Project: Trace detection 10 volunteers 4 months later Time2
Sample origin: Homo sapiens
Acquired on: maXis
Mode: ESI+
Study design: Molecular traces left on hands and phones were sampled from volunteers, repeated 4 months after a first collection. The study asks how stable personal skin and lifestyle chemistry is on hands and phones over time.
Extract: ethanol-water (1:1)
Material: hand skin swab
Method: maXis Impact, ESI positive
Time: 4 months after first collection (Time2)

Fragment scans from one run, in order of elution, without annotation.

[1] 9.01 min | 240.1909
90.976 90
109.064 100
125.097 67
152.109 98
158.964 72
168.141 97
181.156 77
182.178 72
191.073 84

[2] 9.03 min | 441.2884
179.834 23
188.026 7
189.010 29
219.079 25
226.946 37
239.960 31
305.139 25
306.252 35
315.157 100
329.173 38
368.221 18
371.156 32
376.307 31
383.340 32
387.117 23
393.333 33
402.308 17
403.279 21
406.739 37
416.856 39
421.366 29
422.351 12
436.098 18
438.504 25
439.156 28
439.343 52
439.507 31

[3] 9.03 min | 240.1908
121.104 78
125.096 67
139.149 100
152.108 84
180.182 97
181.155 89
182.153 73
222.193 71
223.190 82

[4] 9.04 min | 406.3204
127.153 44
228.189 34
291.112 41
335.252 35
338.101 45
360.320 52
361.330 100
363.356 26
374.310 31
376.315 47
386.346 43
402.923 32
404.166 35

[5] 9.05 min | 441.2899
80.950 65
90.973 95
125.892 33
128.954 43
158.956 41
182.890 56
189.012 40
214.024 43
226.955 34
236.893 36
252.222 58
292.254 46
315.168 63
340.898 20
367.350 34
376.324 46
378.244 29
401.135 40
422.380 34
429.395 65
434.483 32
435.869 26
438.408 43
438.505 57
439.316 43
439.375 45
439.513 100

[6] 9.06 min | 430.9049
85.101 12
90.978 18
95.085 13
97.067 12
107.965 12
111.125 8
124.121 12
133.098 13
157.094 14
158.964 57
160.972 13
173.132 3
217.156 13
226.953 100
226.994 8
227.957 8
235.260 6
263.042 9
275.272 9
294.928 13
294.959 10
311.287 9
335.245 7
336.923 13
360.327 5
362.231 9
362.931 10
365.122 9
390.338 5
391.361 9
393.340 11
405.311 5
411.368 12
429.268 12
429.318 20
429.373 45

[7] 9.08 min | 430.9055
90.976 14
107.049 17
115.073 12
158.962 25
159.964 10
163.152 12
164.139 8
169.105 8
193.117 10
204.043 9
226.911 11
226.951 100
226.994 17
227.949 7
229.840 5
231.984 5
294.946 11
313.280 11
324.324 11
347.201 11
361.247 6
362.927 10
364.918 14
365.272 11
370.322 8
388.219 6
393.283 9
411.357 10
413.394 10
426.079 8
426.408 9
428.267 9
429.145 7
429.215 3
429.254 8
429.365 29

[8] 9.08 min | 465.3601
123.077 50
165.094 88
205.924 7
226.949 40
233.119 55
242.926 60
264.093 26
272.989 54
376.320 54
379.365 76
397.291 44
418.317 16
420.335 28
421.347 43
422.328 33
429.368 51
445.291 50
462.201 66
463.314 100
463.365 49

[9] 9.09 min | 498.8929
90.974 23
158.965 100
159.965 23
160.968 23
161.013 17
213.114 25
225.041 21
226.952 82
227.219 11
227.958 17
249.157 19
252.910 20
258.175 13
270.925 13
294.941 36
296.935 19
326.273 23
362.927 40
363.934 22
369.261 13
380.090 16
398.343 17
430.931 17
443.310 19
451.363 18
455.309 13
456.409 23
457.115 14
459.215 22
465.317 23
465.824 18
472.406 16
496.324 17
496.387 27
497.345 37
497.379 38

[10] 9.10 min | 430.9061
90.975 26
91.103 5
97.097 11
133.101 6
137.130 13
158.964 66
189.188 9
226.951 100
227.093 2
228.953 11
235.165 8
243.068 7
246.844 11
255.887 3
257.021 5
264.885 10
294.935 10
295.099 16
303.261 8
314.206 11
362.238 9
362.924 12
363.910 10
363.941 3
411.360 11
413.365 7
429.272 7
429.339 12
429.354 8
429.368 11
429.376 18

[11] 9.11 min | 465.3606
90.979 51
129.982 57
158.959 63
163.072 40
184.890 80
190.938 55
207.130 67
213.172 60
226.949 100
263.119 33
357.270 49
393.298 43
393.345 57
406.330 49
425.142 45
426.349 35
428.027 35
443.754 27
462.500 42
463.383 58
463.545 51
463.691 33
463.785 37

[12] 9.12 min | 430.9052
90.973 14
148.121 9
158.962 50
163.105 9
176.834 12
182.887 10
207.210 3
222.964 17
226.951 100
227.062 10
227.221 7
228.056 7
228.998 6
229.164 11
244.992 15
255.247 12
294.939 29
311.295 9
362.256 8
362.925 19
389.336 7
407.289 10
411.355 11
415.187 11
429.317 10
429.372 10

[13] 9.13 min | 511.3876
142.939 28
200.953 24
230.923 22
239.097 24
250.247 28
264.279 24
304.979 31
308.887 24
315.161 25
316.110 28
318.898 34
335.274 28
349.172 19
363.212 26
375.933 19
385.333 23
387.998 22
441.293 100
442.308 27
443.204 17
444.318 29
444.991 19
471.384 22
480.332 25
491.343 20
508.689 30
509.331 16
509.387 17
509.754 29

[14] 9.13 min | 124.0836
105.953 20
124.085 100

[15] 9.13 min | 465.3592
90.975 78
158.968 75
226.949 87
248.873 84
259.137 81
326.876 75
327.881 56
329.248 75
332.299 36
385.192 43
420.370 59
422.379 62
425.827 78
447.261 64
447.362 98
451.353 51
459.798 49
463.296 84
463.346 100

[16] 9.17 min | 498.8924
90.974 23
158.964 28
188.189 6
216.925 6
226.950 100
227.958 7
227.978 9
230.929 4
294.757 8
294.941 10
304.975 8
312.940 7
313.254 12
320.192 4
324.047 6
326.833 8
327.229 4
331.165 5
360.890 8
362.930 24
363.932 8
379.809 5
423.259 4
430.917 21
443.305 7
455.345 9
466.299 8
495.170 5
495.839 8
496.371 6
496.504 4
496.829 11
497.130 8
497.220 6
497.312 10
497.347 5

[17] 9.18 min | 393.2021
167.022 19
200.967 59
231.138 70
263.994 100
313.113 70
327.225 94
349.361 52
350.027 70
353.911 24
391.201 84
391.243 73
391.330 51

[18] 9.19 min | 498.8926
90.980 12
116.102 9
139.104 11
158.964 29
173.143 12
226.950 100
227.006 9
252.890 10
265.961 8
294.935 11
337.161 5
351.198 9
357.289 6
360.327 10
360.996 6
362.931 31
363.925 12
366.378 9
366.908 9
398.973 4
430.920 7
440.105 10
441.299 8
444.387 7
454.942 6
455.294 7
457.246 7
475.277 8
496.372 7
496.500 10
496.835 8
497.369 23

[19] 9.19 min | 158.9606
90.976 100
91.118 3
91.975 7
135.996 10
141.086 9
158.963 23

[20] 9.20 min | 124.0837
105.952 20
124.087 100

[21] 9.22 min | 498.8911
90.977 50
158.961 89
162.083 6
184.888 12
189.051 15
226.953 100
226.989 7
227.956 17
265.946 5
295.949 17
360.329 9
362.927 47
363.919 15
414.212 12
429.314 15
430.903 46
442.302 12
455.314 19
455.347 15
456.320 10
457.268 16
457.307 19
465.828 22
481.346 18
485.192 4
496.245 13
496.339 20
497.323 17
497.378 12

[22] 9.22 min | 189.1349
130.958 7
147.945 8
149.124 19
149.929 8
150.142 6
155.805 8
174.124 10
189.138 100

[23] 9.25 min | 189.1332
144.987 66
147.925 68
149.120 100
173.117 54

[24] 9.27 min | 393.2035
149.022 32
158.959 29
160.965 23
168.030 27
226.952 5
303.265 22
322.305 19
338.174 14
349.366 19
363.303 23
391.323 19
393.206 100

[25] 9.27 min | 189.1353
106.910 18
128.961 20
147.928 12
148.929 6
149.120 18
149.141 18
165.939 13
173.096 11
174.105 16
189.139 100

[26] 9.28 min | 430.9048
90.975 32
109.099 12
111.115 15
158.961 59
159.969 10
160.871 5
184.879 10
214.073 11
226.950 100
227.955 13
294.948 9
311.288 11
349.179 12
362.924 25
363.925 10
365.134 12
372.130 11
385.337 10
389.183 12
410.928 9
413.818 4
415.906 3
428.291 10
429.230 6
429.271 3
429.317 9
429.387 9

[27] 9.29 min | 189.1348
106.903 18
107.965 17
133.103 16
147.929 16
148.951 15
165.947 15
175.139 15
189.136 100

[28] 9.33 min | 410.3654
96.091 22
105.069 14
107.084 19
119.084 13
150.131 18
161.133 18
179.146 16
184.165 17
194.196 16
198.155 13
213.037 19
226.211 16
227.221 16
236.197 19
238.220 14
239.216 16
249.206 21
266.244 22
278.248 15
295.235 14
308.257 18
333.316 21
338.346 18
348.331 16
350.336 22
358.304 14
367.372 17
371.143 17
374.309 14
376.319 74
377.324 43
391.309 16
393.355 16
395.371 14
408.228 18
410.369 100

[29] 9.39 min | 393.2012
91.036 22
205.182 63
266.969 93
279.014 63
279.093 100
350.047 65
353.167 76
391.199 94

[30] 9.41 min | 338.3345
95.084 26
121.107 39
125.100 39
145.967 31
149.134 33
150.129 41
153.132 35
200.948 43
207.211 40
228.957 31
291.882 23
293.110 33
297.025 41
319.191 35
322.320 30
338.339 100

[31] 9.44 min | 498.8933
90.974 12
120.968 11
133.103 3
148.929 11
158.963 39
159.964 9
162.019 9
162.940 12
215.100 8
226.949 100
226.991 15
227.973 13
294.937 17
295.212 7
295.941 8
323.185 8
327.229 11
338.178 7
345.937 9
362.930 27
382.277 6
389.797 4
393.045 8
410.767 7
427.196 10
430.907 11
432.353 6
432.922 10
455.303 19
457.341 10
483.312 6
494.162 5
495.831 7
496.838 13
497.383 18

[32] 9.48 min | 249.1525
248.679 20
249.109 19
249.153 100
249.203 7

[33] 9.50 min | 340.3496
81.067 64
116.106 66
128.104 22
142.123 52
186.189 59
205.036 44
214.210 51
236.143 49
270.977 44
301.213 40
303.296 53
319.136 44
322.255 39
329.259 17
337.230 18
338.333 100
338.373 58

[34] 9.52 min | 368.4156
97.105 22
100.079 18
103.122 15
109.102 14
113.032 10
121.102 18
125.134 14
155.175 15
179.067 17
181.073 11
184.888 14
195.103 16
197.185 14
212.206 14
213.204 21
252.884 14
296.311 12
301.210 12
324.353 12
331.347 13
339.340 14
346.293 9
349.087 8
349.337 11
350.334 12
350.360 13
366.125 20
366.307 8
366.373 100
366.414 14
366.776 4

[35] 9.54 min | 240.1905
98.977 46
109.104 29
126.100 49
140.118 47
158.959 23
181.160 100
182.170 47
210.132 53

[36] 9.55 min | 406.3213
107.047 38
109.102 40
158.966 33
185.904 28
210.132 32
224.197 28
268.960 25
269.077 19
270.968 19
271.102 27
328.019 28
360.323 100
361.327 17
384.175 19
404.310 23
404.724 25

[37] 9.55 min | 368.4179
95.080 22
96.922 27
97.099 48
109.108 15
121.074 3
158.954 20
184.888 19
196.766 12
226.213 20
231.212 21
254.285 23
325.332 14
329.253 23
349.348 22
350.342 16
350.886 8
359.076 20
366.151 18
366.319 22
366.371 100

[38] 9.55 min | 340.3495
80.947 73
137.131 48
189.125 62
191.206 63
212.882 14
216.920 26
223.238 43
224.787 7
274.191 55
296.291 62
298.319 47
304.310 27
321.310 45
324.149 73
338.179 13
338.274 52
338.343 100

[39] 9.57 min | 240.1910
107.084 49
112.134 43
125.094 90
152.103 77
173.171 37
181.155 91
182.169 100

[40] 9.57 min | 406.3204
196.832 4
198.766 5
200.967 10
270.976 11
273.120 11
292.874 10
319.115 11
336.901 12
337.106 10
359.168 7
360.320 29
361.216 5
361.327 10
361.420 2
363.348 9
366.870 7
391.295 10
404.306 8
406.326 100
